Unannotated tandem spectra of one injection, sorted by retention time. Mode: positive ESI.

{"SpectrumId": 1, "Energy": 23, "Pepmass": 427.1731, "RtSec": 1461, "productMz": [62.9586, 76.8801, 84.0853, 254.7846, 282.9590, 399.6576, 427.1733], "I": [17, 16, 18, 17, 17, 17, 100]}

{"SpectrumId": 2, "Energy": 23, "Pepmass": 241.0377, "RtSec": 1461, "productMz": [63.6865, 63.6972, 69.5795, 71.2246, 103.3324, 150.7380, 195.8143], "I": [81, 95, 95, 80, 100, 95, 70]}

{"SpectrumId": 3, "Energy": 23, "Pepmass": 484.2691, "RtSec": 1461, "productMz": [121.1526, 185.2288, 225.1593, 283.7299, 367.2122, 484.2752], "I": [57, 40, 46, 50, 51, 100]}

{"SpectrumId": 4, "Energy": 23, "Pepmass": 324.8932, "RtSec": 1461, "productMz": [76.1438, 94.0522, 109.6232, 117.2280, 124.7192, 221.6505], "I": [88, 100, 94, 84, 83, 91]}

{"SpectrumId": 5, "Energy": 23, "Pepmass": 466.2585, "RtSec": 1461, "productMz": [61.9305, 80.9055, 200.8305, 252.2911, 264.2523, 292.7929], "I": [78, 97, 92, 92, 88, 100]}

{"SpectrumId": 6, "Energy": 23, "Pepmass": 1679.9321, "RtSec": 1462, "productMz": [314.7306, 434.4011, 534.4598, 601.5838, 612.3339, 621.8141, 1154.7535, 1210.1425, 1277.1565], "I": [83, 93, 84, 98, 97, 100, 93, 91, 94]}

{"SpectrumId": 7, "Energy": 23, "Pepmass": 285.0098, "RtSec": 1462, "productMz": [154.0008, 158.0270], "I": [74, 100]}

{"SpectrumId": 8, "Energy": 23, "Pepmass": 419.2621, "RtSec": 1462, "productMz": [50.8425, 58.7655, 66.6506, 77.4760, 144.9500, 173.6887, 206.1501, 350.8934], "I": [87, 66, 71, 74, 92, 74, 81, 100]}

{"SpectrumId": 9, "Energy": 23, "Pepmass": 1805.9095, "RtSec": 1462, "productMz": [177.3707, 512.9938, 902.0444, 1617.6217], "I": [100, 83, 92, 90]}

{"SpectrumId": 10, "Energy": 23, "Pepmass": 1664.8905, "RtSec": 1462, "productMz": [179.7245, 201.6255, 308.4700, 321.0283, 377.8819, 501.7689, 624.7592, 1437.7427], "I": [84, 96, 88, 85, 92, 79, 84, 100]}

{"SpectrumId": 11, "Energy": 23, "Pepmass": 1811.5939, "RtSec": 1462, "productMz": [308.8243, 308.9982, 339.4711, 523.1002], "I": [100, 87, 84, 73]}

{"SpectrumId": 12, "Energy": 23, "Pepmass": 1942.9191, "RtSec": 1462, "productMz": [222.5179, 253.4657, 289.4965, 310.2741, 327.3922, 436.6750, 966.9507], "I": [87, 87, 78, 84, 94, 90, 100]}

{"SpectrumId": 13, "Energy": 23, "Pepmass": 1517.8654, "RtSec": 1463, "productMz": [218.5522, 235.6174, 353.4184, 705.1127, 824.0453, 872.4304, 919.8462, 1503.9435], "I": [81, 78, 90, 98, 89, 89, 100, 96]}

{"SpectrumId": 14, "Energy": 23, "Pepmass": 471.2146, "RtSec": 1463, "productMz": [56.9392, 143.8509, 274.8115, 312.8621, 342.3039, 471.2141], "I": [25, 24, 27, 25, 29, 100]}

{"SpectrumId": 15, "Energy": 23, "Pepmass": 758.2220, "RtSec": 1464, "productMz": [116.9562, 124.0465, 138.1421, 149.0451, 167.0556, 179.9169, 188.9121, 221.0848, 225.0433, 239.0947, 281.0505, 295.1030, 299.0614, 313.3818, 341.0190, 355.0699, 359.0287, 372.8416, 415.0360, 429.0887, 503.1088, 758.2272], "I": [5, 5, 6, 14, 13, 5, 6, 18, 12, 25, 34, 5, 100, 6, 17, 54, 38, 6, 39, 62, 56, 8]}

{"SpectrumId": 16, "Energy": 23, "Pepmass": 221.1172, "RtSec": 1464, "productMz": [64.9751, 65.0701, 66.0622, 68.9137, 90.9767, 127.9771, 179.1069, 180.1900, 184.8896, 221.1172], "I": [5, 5, 6, 6, 24, 6, 6, 5, 6, 100]}

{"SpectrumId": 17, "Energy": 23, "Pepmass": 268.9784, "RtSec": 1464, "productMz": [53.6754, 69.4922, 71.2951, 73.7381, 75.6833, 101.8191, 129.4631, 129.4690, 182.2090, 233.0715, 250.8051], "I": [95, 85, 80, 77, 93, 100, 91, 97, 98, 82, 100]}

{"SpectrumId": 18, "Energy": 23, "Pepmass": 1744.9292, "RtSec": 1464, "productMz": [213.1082, 244.5506, 315.9236, 341.3549, 355.6590, 429.7296, 482.9460, 718.1060, 994.8483, 1108.5146], "I": [75, 77, 79, 80, 84, 79, 86, 76, 89, 100]}

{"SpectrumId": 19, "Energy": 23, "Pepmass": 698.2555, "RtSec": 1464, "productMz": [173.8028, 221.0847, 239.0951, 276.7341, 295.1029, 357.3169, 369.1212, 425.8771], "I": [30, 63, 68, 33, 45, 32, 100, 36]}

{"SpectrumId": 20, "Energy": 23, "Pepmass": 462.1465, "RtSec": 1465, "productMz": [57.4464, 69.5955, 75.7084, 77.1610, 87.4287, 90.7713, 100.4665, 103.1052, 103.3654, 123.3737, 181.7894], "I": [76, 93, 93, 82, 85, 80, 91, 95, 81, 100, 95]}

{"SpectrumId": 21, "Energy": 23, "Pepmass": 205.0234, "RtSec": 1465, "productMz": [59.9289, 85.0001, 88.9781, 126.1249, 158.9519, 205.0233], "I": [12, 14, 13, 12, 12, 100]}

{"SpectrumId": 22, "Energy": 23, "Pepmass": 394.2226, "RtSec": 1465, "productMz": [57.9102, 84.9655, 92.8611, 303.1910, 323.8080, 325.8185], "I": [84, 84, 87, 83, 100, 84]}

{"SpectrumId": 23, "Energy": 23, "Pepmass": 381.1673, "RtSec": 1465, "productMz": [140.9710, 167.1703, 373.4494, 381.1673], "I": [6, 6, 8, 100]}

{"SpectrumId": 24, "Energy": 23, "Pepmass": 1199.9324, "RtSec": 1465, "productMz": [242.8613, 339.8045, 394.7571, 406.3840, 545.8152, 553.2646, 908.6437, 924.6797], "I": [88, 85, 86, 89, 81, 90, 97, 100]}

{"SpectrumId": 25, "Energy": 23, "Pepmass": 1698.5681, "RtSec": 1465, "productMz": [161.0834, 201.8078, 287.8065, 479.0845, 1087.3904, 1183.0698, 1229.2755], "I": [84, 94, 75, 86, 86, 100, 90]}

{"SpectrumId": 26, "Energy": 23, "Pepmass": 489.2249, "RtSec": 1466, "productMz": [126.8629, 138.8547, 300.7429, 334.2850, 337.6560, 388.3526, 489.2255], "I": [7, 7, 8, 7, 8, 8, 100]}

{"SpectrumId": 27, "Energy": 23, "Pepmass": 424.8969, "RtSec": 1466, "productMz": [57.9948, 62.0762, 285.7223], "I": [84, 100, 85]}

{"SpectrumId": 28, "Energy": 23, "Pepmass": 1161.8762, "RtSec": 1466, "productMz": [128.0850, 334.8507, 349.8761, 355.9093, 405.9488, 409.3913], "I": [96, 100, 80, 75, 83, 84]}

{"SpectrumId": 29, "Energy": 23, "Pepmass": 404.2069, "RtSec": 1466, "productMz": [70.0609, 71.0144, 87.0032, 124.1354, 199.0892, 246.8422], "I": [92, 93, 100, 94, 88, 92]}

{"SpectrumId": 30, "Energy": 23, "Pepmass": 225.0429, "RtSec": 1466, "productMz": [88.0948, 111.9526, 126.1547, 225.0433], "I": [38, 36, 45, 100]}

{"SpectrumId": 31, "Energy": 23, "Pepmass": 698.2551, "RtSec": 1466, "productMz": [80.9480, 88.9783, 124.9254, 164.8968, 512.7352, 690.8000], "I": [62, 100, 68, 54, 62, 54]}

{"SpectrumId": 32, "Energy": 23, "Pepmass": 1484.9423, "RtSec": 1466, "productMz": [191.0957, 220.0986, 470.6726, 485.0510, 541.4836, 660.3528, 866.3235, 1032.2427, 1083.0709], "I": [88, 84, 83, 79, 87, 100, 85, 94, 89]}

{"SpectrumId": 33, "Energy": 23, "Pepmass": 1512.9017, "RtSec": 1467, "productMz": [150.4458, 179.7976, 272.6161, 390.7024, 539.8116, 635.8844, 824.6475], "I": [74, 97, 80, 76, 100, 86, 85]}

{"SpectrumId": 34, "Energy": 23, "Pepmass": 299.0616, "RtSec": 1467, "productMz": [108.8720, 149.1885, 299.0610], "I": [58, 56, 100]}

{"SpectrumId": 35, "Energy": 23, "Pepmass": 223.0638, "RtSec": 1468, "productMz": [52.3628, 59.3486, 74.4411, 74.5108, 81.6679, 139.7004, 160.4951, 165.6036, 178.9976, 220.1611, 223.0635], "I": [14, 14, 14, 17, 16, 15, 16, 15, 15, 16, 100]}

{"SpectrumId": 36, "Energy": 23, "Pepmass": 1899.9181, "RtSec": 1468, "productMz": [202.9994, 204.5663, 398.0416, 416.1799, 429.1900, 532.2224, 842.2676], "I": [80, 86, 85, 92, 94, 93, 100]}

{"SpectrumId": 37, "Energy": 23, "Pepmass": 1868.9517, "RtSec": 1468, "productMz": [327.3214, 887.2037], "I": [88, 100]}

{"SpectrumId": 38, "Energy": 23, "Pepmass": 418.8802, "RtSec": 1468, "productMz": [62.0303, 67.8969, 201.8515, 207.0776, 335.9797], "I": [100, 100, 96, 98, 88]}

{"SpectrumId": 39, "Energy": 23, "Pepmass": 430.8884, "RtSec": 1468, "productMz": [199.9727, 201.8737, 361.0263], "I": [32, 30, 100]}

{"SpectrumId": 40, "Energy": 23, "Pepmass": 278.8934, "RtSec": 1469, "productMz": [58.9169, 61.0848, 152.1206, 251.0084, 251.1272, 254.2111], "I": [82, 78, 100, 85, 88, 87]}

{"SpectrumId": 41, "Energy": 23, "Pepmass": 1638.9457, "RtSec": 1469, "productMz": [158.5519, 193.4909, 202.0887, 243.2907, 289.3046, 407.7911, 507.3893, 567.2414, 627.9944, 727.2926, 948.2667], "I": [61, 60, 100, 56, 57, 65, 65, 55, 60, 61, 61]}

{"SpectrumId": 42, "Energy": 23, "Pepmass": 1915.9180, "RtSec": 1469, "productMz": [152.2133, 201.4763, 215.4285, 267.1466, 562.9985, 1110.5259, 1392.2373, 1833.1895], "I": [85, 80, 87, 80, 90, 86, 91, 100]}

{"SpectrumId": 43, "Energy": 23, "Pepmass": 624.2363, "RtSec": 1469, "productMz": [84.9285, 202.0888, 239.0953, 433.7021, 468.6814, 470.4168, 512.8735], "I": [47, 100, 78, 49, 55, 49, 50]}

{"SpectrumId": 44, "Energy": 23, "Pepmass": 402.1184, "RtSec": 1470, "productMz": [74.0564, 112.9469, 158.0474, 235.9634, 363.8530], "I": [100, 86, 96, 99, 85]}

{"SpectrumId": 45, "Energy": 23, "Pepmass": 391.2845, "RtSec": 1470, "productMz": [59.7397, 122.5664, 180.5154, 187.5943, 227.1830, 383.5565], "I": [86, 100, 82, 91, 85, 89]}

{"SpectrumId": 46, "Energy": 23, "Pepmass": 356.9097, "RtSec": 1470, "productMz": [57.8937, 59.8867, 91.0572, 112.0656, 137.8315, 206.2206, 286.0091], "I": [76, 84, 100, 77, 95, 87, 92]}

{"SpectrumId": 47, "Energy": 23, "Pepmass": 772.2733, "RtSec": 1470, "productMz": [107.9668, 132.8873, 227.9001, 264.8364, 372.2785, 515.2733], "I": [100, 55, 68, 60, 66, 67]}

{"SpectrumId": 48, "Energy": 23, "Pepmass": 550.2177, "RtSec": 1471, "productMz": [97.0632, 124.0399, 154.8392, 322.2122, 362.6558, 391.2556, 450.8026], "I": [100, 74, 80, 87, 76, 85, 80]}

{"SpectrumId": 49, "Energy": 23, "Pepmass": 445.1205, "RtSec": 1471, "productMz": [62.8904, 123.0255, 127.9985, 178.1722, 304.9844, 359.0287, 398.7586], "I": [31, 35, 33, 40, 36, 100, 33]}

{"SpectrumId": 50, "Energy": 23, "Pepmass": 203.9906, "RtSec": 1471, "productMz": [46.9461, 203.9910], "I": [17, 100]}

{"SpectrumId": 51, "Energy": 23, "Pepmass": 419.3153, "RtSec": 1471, "productMz": [58.0449, 61.9577, 249.9871, 291.2758, 350.8923], "I": [80, 92, 84, 85, 100]}

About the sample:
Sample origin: Homo sapiens
Mass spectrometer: Thermo Orbitrap Exploris 240
Preparation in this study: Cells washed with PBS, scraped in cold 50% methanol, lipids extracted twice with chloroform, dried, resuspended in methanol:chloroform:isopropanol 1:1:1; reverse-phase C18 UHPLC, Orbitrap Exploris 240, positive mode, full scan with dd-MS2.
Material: cultured fibroblast cells
Strain: HFF-hTERT fibroblasts
Time: 48 hours post infection
Treatment: mock infection
Sample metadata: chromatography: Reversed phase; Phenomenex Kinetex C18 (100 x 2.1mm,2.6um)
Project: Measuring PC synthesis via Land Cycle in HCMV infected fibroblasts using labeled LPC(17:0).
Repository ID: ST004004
